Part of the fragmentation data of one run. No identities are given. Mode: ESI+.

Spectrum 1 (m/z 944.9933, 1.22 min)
{"peaks": [[107.964, 69], [115.042, 71], [117.942, 54], [140.071, 71], [143.008, 62], [265.032, 62], [451.536, 59], [726.880, 66], [760.186, 54], [769.698, 64], [776.003, 58], [785.830, 62], [833.780, 55], [944.987, 100]]}

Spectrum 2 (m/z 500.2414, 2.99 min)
{"peaks": [[86.098, 21], [110.070, 22], [156.074, 42], [157.080, 20], [185.164, 100], [213.158, 40], [214.160, 19], [217.115, 19], [239.115, 22], [257.122, 66], [328.188, 27], [356.183, 18], [419.140, 24], [498.230, 17]]}

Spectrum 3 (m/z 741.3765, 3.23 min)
{"peaks": [[106.063, 19], [230.113, 22], [231.096, 19], [325.186, 93], [396.226, 22], [399.192, 28], [440.250, 100], [442.258, 21], [512.275, 28], [581.287, 20], [608.306, 19], [609.278, 21], [626.317, 24], [741.382, 31]]}

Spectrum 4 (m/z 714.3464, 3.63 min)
{"peaks": [[130.108, 12], [144.073, 14], [229.153, 77], [230.159, 17], [231.119, 23], [231.169, 12], [263.099, 12], [357.178, 12], [486.251, 13], [502.287, 16], [518.313, 12], [571.332, 15], [652.663, 13], [714.346, 100]]}

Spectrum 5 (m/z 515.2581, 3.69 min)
{"peaks": [[104.053, 19], [120.080, 18], [136.077, 18], [206.100, 26], [251.122, 100], [251.151, 18], [252.121, 33], [271.142, 17], [272.155, 21], [279.121, 24], [280.121, 19], [350.159, 24], [392.168, 20], [446.258, 54]]}

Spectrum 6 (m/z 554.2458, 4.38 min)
{"peaks": [[86.092, 9], [120.079, 10], [124.091, 8], [132.079, 8], [189.146, 7], [300.848, 8], [346.681, 8], [481.208, 8], [500.210, 11], [518.229, 10], [536.233, 42], [537.239, 13], [538.240, 15], [554.246, 100]]}

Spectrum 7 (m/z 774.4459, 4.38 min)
{"peaks": [[326.213, 7], [355.268, 8], [462.267, 37], [463.272, 13], [480.278, 100], [480.350, 9], [481.281, 36], [482.274, 15], [489.674, 7], [498.291, 27], [499.288, 7], [516.297, 23], [517.302, 9], [518.296, 13]]}

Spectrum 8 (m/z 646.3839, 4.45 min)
{"peaks": [[86.094, 15], [132.103, 37], [215.138, 53], [286.178, 27], [301.121, 15], [389.166, 15], [420.317, 15], [462.256, 18], [480.289, 18], [554.243, 100], [555.247, 28], [560.243, 17], [572.253, 29], [573.252, 15]]}

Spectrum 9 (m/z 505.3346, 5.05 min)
{"peaks": [[159.096, 12], [162.998, 9], [164.930, 10], [192.154, 11], [218.101, 10], [227.103, 10], [280.826, 11], [299.054, 10], [310.926, 10], [339.227, 11], [343.078, 11], [444.128, 10], [463.188, 13], [505.332, 100]]}

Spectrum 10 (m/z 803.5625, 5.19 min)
{"peaks": [[136.077, 12], [277.120, 13], [277.249, 13], [290.183, 14], [300.678, 14], [323.231, 23], [325.165, 12], [341.245, 100], [342.245, 66], [355.258, 44], [359.259, 81], [360.258, 42], [373.275, 19], [705.822, 15]]}

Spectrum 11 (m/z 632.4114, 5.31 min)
{"peaks": [[124.076, 10], [201.118, 12], [224.139, 10], [231.203, 10], [355.260, 40], [373.275, 16], [418.762, 13], [431.277, 45], [431.341, 11], [432.274, 24], [606.410, 10], [614.914, 13], [618.828, 10], [632.409, 100]]}

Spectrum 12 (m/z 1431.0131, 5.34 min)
{"peaks": [[218.118, 8], [373.272, 8], [391.290, 8], [392.285, 9], [426.325, 8], [817.230, 7], [817.580, 100], [817.682, 9], [817.730, 6], [818.582, 45], [819.592, 14], [820.561, 12], [839.569, 7], [1020.520, 7]]}

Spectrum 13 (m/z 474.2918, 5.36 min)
{"peaks": [[161.138, 11], [189.047, 10], [229.167, 12], [261.143, 10], [309.169, 10], [391.290, 12], [419.275, 11], [431.274, 100], [432.279, 39], [437.272, 28], [437.298, 10], [446.774, 18], [447.235, 19], [465.255, 10]]}

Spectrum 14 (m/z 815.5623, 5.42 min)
{"peaks": [[161.125, 12], [335.234, 21], [336.239, 13], [353.249, 74], [354.251, 17], [355.264, 16], [371.257, 52], [372.257, 18], [373.270, 29], [389.268, 100], [390.272, 25], [407.278, 80], [408.282, 29], [409.241, 9]]}

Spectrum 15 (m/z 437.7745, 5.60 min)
{"peaks": [[242.153, 14], [245.148, 21], [246.163, 15], [254.205, 14], [259.174, 20], [355.262, 100], [356.267, 36], [357.267, 19], [382.224, 15], [409.179, 37], [410.183, 22], [427.187, 41], [428.771, 14], [429.236, 18]]}

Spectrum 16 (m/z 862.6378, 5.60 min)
{"peaks": [[130.053, 12], [178.087, 10], [188.068, 11], [219.147, 10], [355.262, 14], [356.265, 11], [373.281, 23], [383.033, 12], [431.291, 13], [454.352, 100], [455.192, 13], [455.351, 35], [656.352, 11], [805.506, 12]]}

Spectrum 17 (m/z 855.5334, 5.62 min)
{"peaks": [[146.123, 14], [171.095, 15], [355.251, 19], [373.271, 15], [431.203, 14], [447.251, 100], [448.250, 71], [448.284, 18], [449.255, 28], [465.252, 17], [470.321, 14], [524.426, 14], [768.385, 15], [855.537, 64]]}

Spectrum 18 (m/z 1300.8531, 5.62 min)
{"peaks": [[431.286, 15], [484.323, 16], [489.237, 18], [490.264, 13], [839.566, 100], [839.647, 12], [839.663, 12], [840.563, 59], [840.696, 13], [841.569, 18], [855.517, 27], [887.538, 13], [897.281, 13], [897.520, 33]]}

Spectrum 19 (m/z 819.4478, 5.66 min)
{"peaks": [[84.083, 17], [136.075, 13], [145.089, 17], [215.224, 13], [355.262, 72], [356.266, 15], [361.072, 16], [373.272, 23], [385.039, 12], [414.951, 14], [472.241, 14], [503.312, 15], [589.722, 13], [819.445, 100]]}

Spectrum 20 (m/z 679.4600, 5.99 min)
{"peaks": [[86.094, 12], [104.049, 10], [215.140, 11], [287.173, 10], [289.077, 12], [437.191, 11], [443.491, 12], [459.209, 10], [461.307, 9], [463.243, 10], [541.155, 11], [625.413, 9], [666.790, 10], [679.460, 100]]}

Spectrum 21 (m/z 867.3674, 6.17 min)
{"peaks": [[437.193, 7], [453.167, 100], [454.169, 21], [455.167, 13]]}

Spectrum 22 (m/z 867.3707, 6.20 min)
{"peaks": [[203.102, 4], [437.198, 4], [453.167, 100], [454.170, 27], [455.167, 12], [456.169, 5]]}

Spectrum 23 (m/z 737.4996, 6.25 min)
{"peaks": [[101.070, 13], [106.087, 12], [135.070, 14], [136.079, 13], [168.069, 14], [258.145, 12], [356.100, 12], [437.197, 22], [438.201, 21], [454.162, 14], [547.802, 16], [584.376, 12], [735.410, 14], [737.505, 100]]}

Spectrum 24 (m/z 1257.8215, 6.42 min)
{"peaks": [[106.048, 14], [473.239, 100], [473.832, 13], [474.247, 22], [475.234, 24], [476.249, 13], [501.297, 14], [829.547, 13], [865.532, 31], [866.532, 38], [867.561, 29], [870.458, 14], [951.041, 13], [1007.562, 17]]}

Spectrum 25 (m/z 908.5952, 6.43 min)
{"peaks": [[104.110, 17], [105.112, 11], [337.288, 10], [339.079, 10], [415.284, 17], [416.291, 23], [457.238, 16], [475.239, 13], [507.243, 13], [514.920, 10], [516.304, 100], [516.361, 15], [517.305, 30], [633.381, 11]]}

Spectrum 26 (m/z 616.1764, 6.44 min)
{"peaks": [[84.077, 8], [116.072, 8], [171.077, 8], [225.164, 9], [237.110, 8], [360.246, 8], [369.801, 10], [437.192, 8], [444.266, 9], [473.261, 9], [557.165, 17], [558.172, 10], [614.168, 9], [616.174, 100]]}

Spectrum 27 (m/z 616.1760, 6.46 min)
{"peaks": [[183.228, 8], [309.173, 8], [323.072, 8], [331.194, 8], [337.274, 15], [369.141, 8], [415.239, 8], [452.681, 9], [557.164, 31], [558.167, 31], [559.170, 9], [614.066, 10], [614.177, 9], [616.178, 100]]}

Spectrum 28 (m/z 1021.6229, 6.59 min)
{"peaks": [[104.107, 8], [184.072, 7], [502.323, 4], [520.339, 100], [521.341, 36], [522.334, 8], [542.325, 18], [543.324, 10], [544.338, 6], [545.345, 5]]}

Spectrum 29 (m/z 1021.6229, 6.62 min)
{"peaks": [[120.087, 12], [327.187, 11], [503.018, 11], [507.246, 14], [520.340, 100], [520.416, 19], [521.343, 46], [521.419, 15], [542.316, 63], [544.341, 11], [568.345, 22], [591.447, 14], [726.859, 14], [822.542, 16]]}

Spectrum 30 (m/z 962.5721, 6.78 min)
{"peaks": [[104.109, 10], [216.112, 7], [313.274, 36], [314.275, 13], [436.283, 14], [437.290, 11], [438.285, 10], [454.291, 100], [454.365, 11], [455.292, 20], [456.298, 18], [496.341, 18], [518.325, 31], [519.321, 12]]}

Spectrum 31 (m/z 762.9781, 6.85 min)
{"peaks": [[104.107, 30], [105.115, 8], [169.092, 9], [308.094, 8], [460.243, 8], [503.107, 9], [515.311, 10], [515.818, 16], [516.107, 8], [516.310, 8], [518.320, 100], [519.324, 24], [548.315, 9], [762.972, 11]]}

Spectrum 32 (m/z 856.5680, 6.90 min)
{"peaks": [[133.072, 14], [146.983, 12], [205.096, 11], [219.109, 14], [292.127, 11], [416.200, 11], [485.268, 24], [486.273, 23], [488.259, 13], [538.408, 14], [544.341, 100], [545.336, 19], [853.587, 22], [854.591, 12]]}

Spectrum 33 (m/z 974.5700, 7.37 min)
{"peaks": [[106.048, 17], [125.132, 15], [267.267, 24], [341.302, 79], [342.305, 32], [354.310, 22], [421.270, 53], [508.304, 82], [524.376, 61], [526.313, 100], [527.314, 28], [528.316, 25], [548.365, 14], [970.675, 16]]}

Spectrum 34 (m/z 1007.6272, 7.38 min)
{"peaks": [[184.071, 13], [341.303, 33], [342.307, 7], [464.314, 20], [465.318, 8], [482.324, 100], [483.327, 23], [484.338, 5], [524.371, 19], [525.368, 9], [526.307, 7], [527.322, 5]]}

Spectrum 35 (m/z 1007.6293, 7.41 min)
{"peaks": [[106.050, 6], [184.073, 6], [341.306, 34], [342.309, 15], [421.272, 10], [464.313, 20], [465.317, 9], [466.317, 6], [482.325, 100], [483.327, 35], [504.298, 15], [505.306, 6], [524.372, 10], [526.296, 18]]}

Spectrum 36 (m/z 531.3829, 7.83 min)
{"peaks": [[119.046, 9], [126.094, 10], [140.088, 12], [142.944, 11], [155.070, 10], [156.964, 10], [164.928, 13], [293.174, 11], [312.197, 10], [322.301, 10], [341.309, 30], [342.368, 11], [447.364, 12], [531.387, 100]]}

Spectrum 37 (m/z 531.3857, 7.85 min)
{"peaks": [[51.040, 12], [143.012, 13], [143.982, 11], [164.925, 15], [198.113, 12], [203.108, 12], [246.079, 14], [262.095, 12], [291.230, 13], [305.225, 11], [351.259, 14], [449.072, 12], [487.223, 11], [531.388, 100]]}

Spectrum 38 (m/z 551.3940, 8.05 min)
{"peaks": [[112.030, 13], [118.091, 13], [198.937, 18], [206.120, 13], [209.112, 12], [243.140, 41], [324.109, 12], [337.210, 16], [347.236, 13], [372.405, 15], [374.256, 100], [374.758, 59], [375.257, 16], [378.309, 12]]}

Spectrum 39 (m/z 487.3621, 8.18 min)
{"peaks": [[86.096, 10], [119.089, 13], [136.044, 11], [138.062, 10], [161.141, 11], [182.115, 11], [188.963, 10], [267.197, 10], [339.212, 11], [345.398, 11], [389.256, 10], [448.971, 10], [456.351, 10], [487.363, 100]]}

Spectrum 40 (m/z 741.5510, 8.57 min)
{"peaks": [[253.133, 14], [265.252, 17], [379.282, 83], [380.283, 100], [381.287, 64], [382.288, 16], [384.192, 47], [385.194, 16], [385.259, 98], [385.761, 49], [386.259, 77], [386.759, 27], [387.259, 14], [413.225, 9]]}

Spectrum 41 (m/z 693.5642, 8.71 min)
{"peaks": [[87.049, 6], [201.023, 6], [212.000, 6], [255.221, 7], [325.205, 7], [337.164, 14], [337.269, 100], [338.272, 8], [339.270, 11], [355.287, 6], [361.266, 7], [379.282, 39], [380.290, 19], [691.459, 7]]}

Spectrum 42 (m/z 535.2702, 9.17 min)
{"peaks": [[143.016, 5], [325.166, 6], [365.160, 5], [367.193, 5], [433.158, 5], [434.237, 11], [435.257, 5], [447.225, 7], [448.233, 6], [507.274, 21], [508.278, 8], [517.435, 7], [520.245, 5], [535.271, 100]]}

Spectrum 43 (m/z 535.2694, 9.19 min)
{"peaks": [[139.029, 6], [141.061, 6], [143.113, 7], [145.098, 6], [223.896, 6], [252.052, 6], [373.392, 6], [434.249, 10], [447.253, 7], [449.224, 8], [451.253, 6], [478.222, 7], [507.270, 16], [535.270, 100]]}

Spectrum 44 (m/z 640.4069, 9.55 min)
{"peaks": [[87.041, 42], [99.115, 21], [206.142, 25], [234.171, 18], [258.161, 22], [261.159, 18], [395.406, 21], [407.261, 20], [414.769, 22], [439.078, 18], [534.292, 18], [545.395, 21], [615.086, 21], [640.407, 100]]}

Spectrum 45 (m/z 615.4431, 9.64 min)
{"peaks": [[133.093, 17], [148.044, 12], [173.075, 13], [184.892, 13], [311.291, 11], [350.797, 11], [398.396, 13], [434.019, 12], [448.335, 12], [452.279, 12], [553.877, 15], [599.392, 18], [613.200, 11], [615.444, 100]]}

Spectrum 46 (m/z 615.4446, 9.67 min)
{"peaks": [[90.975, 15], [111.047, 11], [115.076, 12], [130.923, 11], [133.091, 12], [151.070, 12], [162.908, 11], [227.128, 15], [239.260, 11], [399.011, 11], [475.335, 10], [555.252, 11], [613.349, 10], [615.440, 100]]}

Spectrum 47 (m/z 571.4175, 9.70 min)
{"peaks": [[129.056, 18], [144.073, 17], [153.122, 14], [184.897, 13], [241.001, 15], [267.184, 16], [284.267, 13], [285.260, 14], [341.026, 17], [363.161, 14], [443.269, 15], [541.816, 15], [569.373, 23], [571.419, 100]]}

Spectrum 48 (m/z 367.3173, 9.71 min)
{"peaks": [[55.013, 21], [93.074, 29], [123.114, 26], [157.161, 24], [162.078, 18], [183.188, 25], [210.110, 28], [219.126, 22], [291.101, 18], [323.175, 27], [324.324, 100], [325.330, 35], [325.372, 25], [326.091, 19]]}

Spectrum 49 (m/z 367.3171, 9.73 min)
{"peaks": [[95.084, 26], [148.119, 23], [172.881, 25], [175.110, 24], [177.009, 21], [183.184, 44], [184.171, 19], [200.090, 22], [215.131, 28], [312.333, 19], [324.323, 100], [325.323, 19], [351.315, 21], [367.320, 38]]}

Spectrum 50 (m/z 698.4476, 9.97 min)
{"peaks": [[87.043, 35], [142.942, 8], [145.083, 12], [195.806, 9], [200.123, 9], [203.126, 25], [229.142, 11], [231.175, 9], [667.956, 9], [695.421, 13], [696.492, 13], [696.540, 9], [696.673, 9], [698.452, 100]]}

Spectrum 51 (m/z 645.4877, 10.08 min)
{"peaks": [[133.086, 11], [143.030, 13], [163.130, 12], [331.794, 11], [336.165, 11], [389.263, 11], [447.355, 11], [499.372, 14], [543.428, 11], [588.887, 11], [589.504, 12], [600.838, 11], [643.475, 10], [645.487, 100]]}

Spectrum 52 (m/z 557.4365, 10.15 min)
{"peaks": [[96.925, 11], [113.002, 10], [156.086, 9], [158.988, 9], [182.897, 11], [194.088, 9], [215.008, 10], [216.928, 9], [223.099, 10], [235.139, 9], [237.006, 10], [355.144, 11], [541.627, 11], [557.439, 100]]}

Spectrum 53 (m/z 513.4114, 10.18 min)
{"peaks": [[154.896, 9], [165.050, 10], [196.056, 8], [336.807, 12], [372.160, 9], [402.026, 8], [426.808, 8], [445.347, 8], [462.918, 10], [469.313, 12], [489.784, 9], [511.406, 17], [511.447, 8], [513.409, 100]]}

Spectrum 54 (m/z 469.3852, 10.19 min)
{"peaks": [[111.116, 8], [136.047, 10], [149.132, 7], [179.941, 9], [231.130, 7], [239.147, 9], [239.823, 7], [268.808, 7], [303.152, 7], [322.147, 7], [354.257, 8], [407.389, 7], [426.284, 8], [469.387, 100]]}

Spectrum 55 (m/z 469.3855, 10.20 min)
{"peaks": [[81.068, 10], [113.001, 12], [125.054, 9], [143.987, 8], [149.076, 8], [273.177, 9], [285.035, 8], [301.172, 10], [303.083, 13], [377.352, 10], [384.065, 9], [399.170, 9], [399.679, 11], [469.385, 100]]}

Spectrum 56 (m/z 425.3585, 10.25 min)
{"peaks": [[119.085, 14], [123.039, 13], [146.022, 14], [158.990, 15], [163.143, 15], [169.027, 13], [170.153, 14], [171.057, 18], [175.142, 17], [280.217, 16], [281.089, 14], [371.340, 15], [423.225, 14], [425.358, 100]]}

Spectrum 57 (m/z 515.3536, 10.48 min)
{"peaks": [[133.100, 11], [181.082, 12], [184.976, 10], [253.048, 10], [267.094, 10], [274.177, 9], [283.253, 10], [289.788, 12], [358.698, 11], [365.165, 11], [426.793, 10], [457.231, 13], [513.417, 23], [515.354, 100]]}

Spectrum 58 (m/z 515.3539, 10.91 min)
{"peaks": [[86.094, 15], [133.086, 11], [145.029, 14], [182.054, 14], [228.229, 11], [287.113, 11], [318.790, 14], [331.009, 12], [352.191, 14], [409.790, 13], [469.300, 17], [481.287, 14], [513.526, 11], [515.356, 100]]}

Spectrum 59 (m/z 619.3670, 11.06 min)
{"peaks": [[109.099, 19], [138.907, 21], [162.048, 18], [169.974, 20], [236.138, 21], [247.216, 18], [280.996, 21], [313.182, 52], [372.160, 19], [554.400, 22], [588.391, 20], [613.988, 18], [617.412, 33], [619.365, 100]]}

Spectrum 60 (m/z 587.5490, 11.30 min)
{"peaks": [[82.947, 8], [115.072, 7], [115.965, 6], [158.964, 8], [213.008, 7], [215.061, 7], [235.128, 6], [237.122, 6], [274.918, 6], [297.002, 6], [347.089, 9], [359.210, 6], [438.275, 7], [587.545, 100]]}

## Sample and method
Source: Mus musculus
Acquired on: maXis
Preparation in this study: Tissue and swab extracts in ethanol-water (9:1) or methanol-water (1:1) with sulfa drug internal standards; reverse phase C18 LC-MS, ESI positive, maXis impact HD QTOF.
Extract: ethanol-water (9:1)
Method: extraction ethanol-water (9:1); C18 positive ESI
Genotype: specific pathogen free
Health: healthy
Sex: female
Title: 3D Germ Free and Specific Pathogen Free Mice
